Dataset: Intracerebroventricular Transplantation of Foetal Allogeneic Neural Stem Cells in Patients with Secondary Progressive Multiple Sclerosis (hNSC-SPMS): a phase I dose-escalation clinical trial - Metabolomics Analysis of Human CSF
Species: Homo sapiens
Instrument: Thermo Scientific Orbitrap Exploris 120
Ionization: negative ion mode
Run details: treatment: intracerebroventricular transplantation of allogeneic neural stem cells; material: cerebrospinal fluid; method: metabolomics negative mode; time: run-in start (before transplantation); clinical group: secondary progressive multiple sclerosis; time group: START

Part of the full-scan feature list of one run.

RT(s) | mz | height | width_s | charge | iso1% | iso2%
212 | 306.2012 | 6.9e4 | 5 | - | - | -
213 | 166.0405 | 6.9e5 | 8 | - | - | -
213 | 149.0096 | 6.4e5 | 6 | - | - | -
213 | 803.1600 | 3.8e5 | 4 | 1 | 64 | 49
213 | 74.9907 | 1.1e5 | 2 | - | - | -
213 | 759.1707 | 9.4e4 | 3 | 1 | 69 | -
213 | 579.0704 | 1.0e5 | 3 | - | - | -
213 | 194.9059 | 7.2e4 | 8 | - | - | -
213 | 795.1468 | 3.5e5 | 3 | - | - | -
213 | 968.2239 | 2.4e5 | 6 | 1 | 73 | 66
214 | 499.0895 | 5.8e5 | 23 | - | - | -
214 | 669.1207 | 2.6e5 | 3 | 1 | 46 | 35
214 | 797.1453 | 2.3e5 | 2 | 1 | 68 | 31
214 | 74.9907 | 8.3e4 | 4 | - | - | -
214 | 945.2019 | 8.1e5 | 6 | 1 | 53 | 24
214 | 341.1740 | 5.4e5 | 11 | 1 | 14 | 40
214 | 132.9002 | 1.2e5 | 10 | - | - | -
214 | 678.5526 | 1.1e5 | 5 | - | - | -
214 | 126.9359 | 7.3e4 | 15 | - | - | -
214 | 821.1163 | 2.7e5 | 2 | 1 | 77 | 54
214 | 884.1119 | 1.2e5 | 2 | 1 | 62 | 62
214 | 731.0660 | 8.0e4 | 2 | - | - | -
214 | 857.0927 | 7.3e5 | 2 | 1 | 75 | 95
214 | 803.1061 | 2.9e5 | 2 | 1 | 81 | -
215 | 735.1442 | 3.6e5 | 2 | 1 | 55 | 72
215 | 498.0927 | 3.6e5 | 22 | - | - | -
215 | 371.0659 | 2.9e5 | 2 | - | - | -
215 | 748.1317 | 7.8e4 | 1 | - | - | -
216 | 166.0404 | 6.2e5 | 1 | - | - | -
216 | 449.3404 | 1.0e5 | 3 | - | - | -
216 | 367.2434 | 1.2e5 | 15 | - | - | -
216 | 118.9695 | 1.2e5 | 15 | - | - | -
216 | 685.1151 | 8.8e4 | 2 | 1 | 53 | -
216 | 806.1348 | 6.2e5 | 4 | - | - | -
216 | 92.9280 | 2.8e5 | 12 | - | - | -
216 | 116.9724 | 2.6e5 | 13 | - | - | -
216 | 136.8632 | 4.1e5 | 3 | - | - | -
216 | 256.8463 | 1.8e5 | 5 | - | - | -
216 | 115.0037 | 1.4e5 | 8 | - | - | -
216 | 366.2221 | 8.6e4 | 4 | - | - | -
216 | 222.1248 | 8.1e4 | 13 | - | - | -
217 | 748.1490 | 7.8e5 | 2 | 1 | 67 | 48
217 | 118.9183 | 6.7e5 | 4 | - | - | -
217 | 807.1351 | 5.3e5 | 3 | 1 | 61 | -
217 | 217.8540 | 1.6e5 | 3 | - | - | -
217 | 295.2642 | 1.4e5 | 2 | - | - | -
217 | 861.0741 | 1.2e5 | 2 | - | - | -
217 | 523.0621 | 1.1e5 | 2 | - | - | -
217 | 137.8919 | 1.0e5 | 4 | - | - | -
217 | 507.0484 | 7.9e4 | 2 | - | - | -
217 | 685.1518 | 5.4e5 | 2 | 1 | 60 | 32
217 | 803.0863 | 2.9e5 | 2 | 1 | 70 | 65
217 | 667.1412 | 2.0e5 | 2 | - | - | -
217 | 668.1417 | 1.4e5 | 2 | 1 | 60 | 28
217 | 862.0748 | 1.1e5 | 2 | 1 | 71 | 54
217 | 506.0517 | 9.1e4 | 2 | - | - | -
218 | 783.1113 | 1.1e6 | 4 | 1 | 45 | 18
218 | 169.8336 | 2.5e5 | 13 | - | - | -
218 | 136.8917 | 6.9e5 | 15 | - | - | -
218 | 136.8632 | 5.4e5 | 3 | - | - | -
218 | 223.7983 | 1.9e5 | 7 | - | - | -
218 | 214.8594 | 7.9e4 | 8 | - | - | -
218 | 134.8649 | 8.7e5 | 20 | - | - | -
218 | 167.8367 | 3.5e5 | 11 | - | - | -
218 | 871.1085 | 8.8e4 | 5 | - | - | -
218 | 78.9189 | 5.5e5 | 14 | - | - | -
219 | 134.8661 | 5.2e5 | 19 | - | - | -
219 | 158.8709 | 4.7e5 | 9 | - | - | -
219 | 118.9269 | 1.5e6 | 13 | - | - | -
219 | 125.8991 | 7.2e5 | 9 | - | - | -
219 | 709.0912 | 5.9e5 | 1 | 1 | 23 | -
219 | 160.8679 | 2.2e5 | 6 | - | - | -
219 | 804.1068 | 2.1e5 | 1 | - | - | -
219 | 522.0831 | 1.6e5 | 1 | - | - | -
219 | 212.8348 | 1.3e5 | 4 | - | - | -
219 | 276.0536 | 1.1e5 | 2 | - | - | -
219 | 824.1451 | 1.2e6 | 2 | 1 | 62 | 59
219 | 114.9362 | 9.1e5 | 10 | - | - | -
219 | 857.0927 | 8.2e5 | 2 | 1 | 44 | 87
219 | 823.1842 | 7.7e5 | 4 | 1 | 46 | -
219 | 821.1164 | 7.7e5 | 1 | 1 | 64 | 61
219 | 572.1298 | 5.8e5 | 4 | - | - | -
219 | 761.1495 | 5.2e5 | 1 | 1 | 52 | 52
219 | 92.0215 | 4.7e5 | 1 | - | - | -
219 | 732.1173 | 4.3e5 | 2 | - | - | -
219 | 419.1514 | 4.1e5 | 5 | - | - | -
219 | 443.2420 | 4.0e5 | 5 | - | - | -
219 | 731.1207 | 3.9e5 | 2 | - | - | -
219 | 879.0852 | 3.8e5 | 2 | - | - | -
219 | 733.1178 | 3.4e5 | 2 | - | - | -
219 | 316.0794 | 3.1e5 | 4 | - | - | -
219 | 753.1023 | 2.7e5 | 1 | 1 | 74 | -
219 | 861.0887 | 2.6e5 | 1 | - | - | -
219 | 731.0667 | 1.5e5 | 2 | - | - | -
219 | 94.9808 | 1.4e5 | 17 | - | - | -
219 | 445.2392 | 1.1e5 | 8 | - | - | -
219 | 403.3064 | 1.1e5 | 1 | - | - | -
219 | 118.9328 | 5.7e5 | 9 | - | - | -
219 | 127.8973 | 4.5e5 | 6 | - | - | -
219 | 880.0858 | 4.2e5 | 2 | 1 | 88 | 59
219 | 99.9258 | 3.1e5 | 7 | - | - | -
219 | 156.9446 | 2.6e5 | 14 | - | - | -
219 | 160.9374 | 2.2e5 | 4 | - | - | -
219 | 581.0493 | 2.2e5 | 1 | - | - | -
219 | 92.0254 | 2.1e5 | 4 | - | - | -
219 | 93.0206 | 1.9e5 | 15 | - | - | -
219 | 846.2047 | 1.9e5 | 3 | - | - | -
219 | 300.0435 | 1.8e5 | 2 | - | - | -
219 | 146.0347 | 1.3e5 | 2 | - | - | -
219 | 138.8601 | 1.3e5 | 8 | - | - | -
219 | 112.0153 | 1.3e5 | 2 | - | - | -
219 | 677.4488 | 1.2e5 | 2 | - | - | -
219 | 589.3366 | 1.2e5 | 2 | - | - | -
220 | 125.9003 | 9.3e5 | 14 | - | - | -
220 | 243.0533 | 8.3e5 | 4 | - | - | -
220 | 115.0037 | 4.2e5 | 4 | - | - | -
220 | 721.1465 | 1.6e5 | 2 | - | - | -
220 | 571.1295 | 1.5e6 | 3 | - | - | -
220 | 241.0392 | 5.8e5 | 3 | - | - | -
220 | 321.0628 | 5.3e5 | 3 | - | - | -
220 | 166.9937 | 3.0e5 | 8 | - | - | -
220 | 573.1267 | 2.9e5 | 3 | - | - | -
220 | 130.9312 | 1.5e5 | 4 | - | - | -
220 | 523.0800 | 1.3e5 | 4 | - | - | -
220 | 653.0889 | 1.1e5 | 2 | - | - | -
220 | 150.0091 | 1.4e6 | 3 | - | - | -
220 | 298.0464 | 1.1e6 | 4 | 1 | 12 | -
220 | 579.1610 | 8.8e5 | 3 | 1 | 44 | 26
220 | 373.0451 | 8.1e5 | 4 | - | - | -
220 | 74.9908 | 6.1e5 | 3 | - | - | -
220 | 126.9050 | 5.0e5 | 5 | - | - | -
220 | 92.0216 | 4.9e5 | 2 | - | - | -
220 | 173.0251 | 4.2e5 | 3 | - | - | -
220 | 315.0579 | 3.9e5 | 4 | - | - | -
220 | 521.0827 | 3.7e5 | 4 | - | - | -
220 | 227.0219 | 3.6e5 | 3 | - | - | -
220 | 594.3753 | 2.8e5 | 4 | - | - | -
220 | 512.3617 | 2.5e5 | 6 | - | - | -
220 | 74.9900 | 2.5e5 | 4 | - | - | -
220 | 93.0013 | 2.1e5 | 4 | - | - | -
220 | 337.2362 | 1.1e5 | 4 | - | - | -
221 | 275.0543 | 1.2e6 | 5 | - | - | -
221 | 299.0988 | 1.1e6 | 8 | - | - | -
221 | 467.2866 | 9.1e5 | 7 | 1 | 32 | -
221 | 159.9393 | 6.8e5 | 11 | - | - | -
221 | 299.0264 | 5.4e5 | 3 | - | - | -
221 | 447.0640 | 5.3e5 | 2 | - | - | -
221 | 226.0615 | 5.2e5 | 3 | - | - | -
221 | 277.0514 | 5.1e5 | 4 | - | - | -
221 | 800.1962 | 4.8e5 | 3 | 1 | 52 | 49
221 | 317.0724 | 3.8e5 | 3 | - | - | -
221 | 93.0189 | 3.2e5 | 3 | - | - | -
221 | 247.0438 | 3.0e5 | 3 | - | - | -
221 | 299.0809 | 2.9e5 | 3 | - | - | -
221 | 781.0945 | 2.7e5 | 3 | - | - | -
221 | 135.8948 | 2.5e5 | 14 | - | - | -
221 | 500.0896 | 2.5e5 | 16 | - | - | -
221 | 211.0463 | 2.0e5 | 3 | - | - | -
221 | 371.1382 | 1.8e5 | 3 | - | - | -
221 | 848.2019 | 1.4e5 | 3 | - | - | -
221 | 169.0344 | 3.2e5 | 2 | - | - | -
221 | 611.3837 | 2.1e5 | 4 | - | - | -
221 | 596.1748 | 4.4e5 | 3 | - | - | -
221 | 783.0925 | 3.1e5 | 2 | - | - | -
221 | 931.1304 | 2.8e5 | 4 | - | - | -
221 | 82.9541 | 2.3e5 | 5 | - | - | -
221 | 162.8662 | 1.4e5 | 6 | - | - | -
221 | 112.9992 | 1.2e5 | 5 | - | - | -
221 | 807.1921 | 5.3e5 | 1 | - | - | -
221 | 374.0446 | 2.6e5 | 3 | - | - | -
221 | 746.1182 | 2.2e5 | 3 | - | - | -
221 | 576.1613 | 2.0e5 | 4 | - | - | -
221 | 448.0637 | 1.6e5 | 4 | - | - | -
221 | 389.0765 | 1.6e5 | 6 | - | - | -
222 | 893.1559 | 7.0e5 | 6 | 1 | 71 | -
222 | 510.3649 | 5.8e5 | 4 | - | - | -
222 | 677.5493 | 3.2e5 | 1 | - | - | -
222 | 301.0955 | 1.2e5 | 2 | - | - | -
222 | 677.4492 | 9.4e4 | 2 | - | - | -
222 | 930.1329 | 2.7e5 | 2 | - | - | -
222 | 929.1324 | 2.2e5 | 5 | - | - | -
222 | 656.1237 | 2.2e5 | 2 | - | - | -
222 | 465.1096 | 1.5e5 | 2 | - | - | -
222 | 253.0754 | 1.1e5 | 2 | - | - | -
222 | 748.1479 | 1.0e6 | 2 | 1 | 67 | 43
222 | 932.1307 | 1.7e5 | 3 | - | - | -
222 | 126.9646 | 7.0e5 | 18 | - | - | -
222 | 80.9169 | 5.4e5 | 14 | - | - | -
222 | 655.1227 | 3.2e5 | 3 | - | - | -
222 | 745.1177 | 2.7e5 | 3 | - | - | -
222 | 505.0389 | 1.5e5 | 2 | - | - | -
222 | 449.0434 | 1.2e5 | 3 | - | - | -
222 | 135.9710 | 1.0e5 | 3 | - | - | -
223 | 505.0510 | 1.1e6 | 2 | 1 | 40 | 28
223 | 667.1411 | 9.3e5 | 2 | - | - | -
223 | 803.0871 | 8.8e5 | 2 | 1 | 80 | 42
223 | 668.1418 | 6.6e5 | 2 | 1 | 62 | 33
223 | 523.0622 | 3.1e5 | 3 | - | - | -
223 | 677.1046 | 1.8e5 | 2 | 1 | 48 | -
223 | 751.1459 | 1.7e5 | 2 | - | - | -
